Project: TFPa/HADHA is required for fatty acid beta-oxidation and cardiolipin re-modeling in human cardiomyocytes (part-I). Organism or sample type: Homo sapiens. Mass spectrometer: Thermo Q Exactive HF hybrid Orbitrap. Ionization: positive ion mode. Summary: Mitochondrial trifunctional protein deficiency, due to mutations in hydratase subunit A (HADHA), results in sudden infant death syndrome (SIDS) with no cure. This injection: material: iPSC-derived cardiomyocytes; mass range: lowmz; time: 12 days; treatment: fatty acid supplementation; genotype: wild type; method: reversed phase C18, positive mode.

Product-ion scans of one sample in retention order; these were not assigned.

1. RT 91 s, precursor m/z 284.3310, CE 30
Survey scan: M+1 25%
top [50-100%] at m/z 284.3309.
low [0-5%] at m/z 71.0793,71.0843,80.9480.

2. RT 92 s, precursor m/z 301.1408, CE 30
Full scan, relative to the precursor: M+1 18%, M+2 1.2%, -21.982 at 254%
top [50-100%] at m/z 301.1417.
low [0-5%] at m/z 178.1780.

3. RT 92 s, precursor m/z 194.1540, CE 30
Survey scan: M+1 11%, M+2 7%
top [50-100%] at m/z 194.1537.
mid [5-20%] at m/z 135.0439.
low [0-5%] at m/z 98.0598.

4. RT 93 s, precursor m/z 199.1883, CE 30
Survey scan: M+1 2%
top [50-100%] at m/z 199.1886.
low [0-5%] at m/z 74.0965,80.9477,111.1167.

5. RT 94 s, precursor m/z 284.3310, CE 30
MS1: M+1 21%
top [50-100%] at m/z 284.3308.
low [0-5%] at m/z 212.9929,80.9475,71.0793,71.0841.

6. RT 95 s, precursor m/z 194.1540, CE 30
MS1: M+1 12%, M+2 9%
top [50-100%] at m/z 194.1538.
mid [5-20%] at m/z 135.0440.
low [0-5%] at m/z 98.0600.

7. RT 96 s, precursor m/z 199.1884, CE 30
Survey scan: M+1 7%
top [50-100%] at m/z 199.1887.
low [0-5%] at m/z 74.0964,80.9478,82.9450.

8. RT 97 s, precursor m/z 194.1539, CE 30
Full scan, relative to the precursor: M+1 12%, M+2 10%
top [50-100%] at m/z 194.1538.
mid [5-20%] at m/z 135.0439.
low [0-5%] at m/z 98.0600.

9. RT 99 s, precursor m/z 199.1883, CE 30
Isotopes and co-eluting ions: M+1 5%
top [50-100%] at m/z 199.1887.
low [0-5%] at m/z 74.0964,80.9478,100.0754.

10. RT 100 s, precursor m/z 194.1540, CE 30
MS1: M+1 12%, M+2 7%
top [50-100%] at m/z 194.1538.
mid [5-20%] at m/z 135.0439.
low [0-5%] at m/z 98.0598.

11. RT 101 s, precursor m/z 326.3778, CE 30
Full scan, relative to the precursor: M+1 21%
top [50-100%] at m/z 326.3777.
low [0-5%] at m/z 186.2216.

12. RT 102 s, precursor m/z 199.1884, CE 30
top [50-100%] at m/z 199.1886.
low [0-5%] at m/z 74.0965.

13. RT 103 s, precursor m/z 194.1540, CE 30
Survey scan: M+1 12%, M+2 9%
top [50-100%] at m/z 194.1538.
mid [5-20%] at m/z 135.0439.
low [0-5%] at m/z 98.0598,84.0438.

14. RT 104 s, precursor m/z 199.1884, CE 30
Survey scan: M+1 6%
top [50-100%] at m/z 199.1886.
low [0-5%] at m/z 74.0964,80.9478,82.9447,100.0756.

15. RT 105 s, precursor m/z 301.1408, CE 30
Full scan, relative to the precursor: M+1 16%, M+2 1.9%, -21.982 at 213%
top [50-100%] at m/z 301.1417.

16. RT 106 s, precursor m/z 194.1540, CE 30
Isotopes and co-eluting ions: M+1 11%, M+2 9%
top [50-100%] at m/z 194.1537.
mid [5-20%] at m/z 135.0439.
low [0-5%] at m/z 98.0599.

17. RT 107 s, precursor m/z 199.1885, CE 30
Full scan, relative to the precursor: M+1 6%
top [50-100%] at m/z 199.1886.
low [0-5%] at m/z 74.0965,80.9478,82.9447,100.0757,83.0854.

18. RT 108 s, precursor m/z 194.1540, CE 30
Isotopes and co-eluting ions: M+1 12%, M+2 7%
top [50-100%] at m/z 194.1537.
mid [5-20%] at m/z 135.0439.
low [0-5%] at m/z 98.0598.

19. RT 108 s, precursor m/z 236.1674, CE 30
top [50-100%] at m/z 104.0706.
high [20-50%] at m/z 219.0472,236.1678.
mid [5-20%] at m/z 171.1198,133.1041,135.0839,218.1162,141.0004.
low [0-5%] at m/z 72.0178,105.0728.

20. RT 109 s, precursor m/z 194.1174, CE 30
top [50-100%] at m/z 194.1192.
high [20-50%] at m/z 135.0441.
mid [5-20%] at m/z 98.0599.

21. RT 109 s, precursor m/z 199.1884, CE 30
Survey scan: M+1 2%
top [50-100%] at m/z 199.1886.
low [0-5%] at m/z 74.0963,80.9478,82.9449,100.0755.

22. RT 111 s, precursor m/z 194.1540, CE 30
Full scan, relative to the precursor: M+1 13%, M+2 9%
top [50-100%] at m/z 194.1538.
mid [5-20%] at m/z 135.0439.
low [0-5%] at m/z 98.0599,104.0704.

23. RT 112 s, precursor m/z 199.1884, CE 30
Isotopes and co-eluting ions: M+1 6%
top [50-100%] at m/z 199.1886.
low [0-5%] at m/z 74.0964,80.9478,100.0758,82.9450.

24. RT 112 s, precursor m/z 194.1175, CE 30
top [50-100%] at m/z 194.1195.
high [20-50%] at m/z 135.0440.
mid [5-20%] at m/z 98.0601.

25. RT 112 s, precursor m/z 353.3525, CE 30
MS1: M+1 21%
top [50-100%] at m/z 353.3525.
low [0-5%] at m/z 80.9477.

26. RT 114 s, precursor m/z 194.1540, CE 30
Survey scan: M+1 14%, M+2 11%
top [50-100%] at m/z 194.1538.
mid [5-20%] at m/z 135.0440.
low [0-5%] at m/z 98.0600.

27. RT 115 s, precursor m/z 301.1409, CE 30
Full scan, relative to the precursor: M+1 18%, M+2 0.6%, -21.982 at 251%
top [50-100%] at m/z 301.1415.
low [0-5%] at m/z 217.9206.

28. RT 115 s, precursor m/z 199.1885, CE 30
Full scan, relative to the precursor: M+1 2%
top [50-100%] at m/z 199.1886.
low [0-5%] at m/z 74.0965,80.9478,82.9449,100.0756.

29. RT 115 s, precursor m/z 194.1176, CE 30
top [50-100%] at m/z 194.1195.
high [20-50%] at m/z 135.0439.
mid [5-20%] at m/z 98.0599.

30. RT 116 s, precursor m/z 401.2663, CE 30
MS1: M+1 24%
top [50-100%] at m/z 401.2657.
mid [5-20%] at m/z 80.9477.
low [0-5%] at m/z 219.0067,319.3294,107.0639.
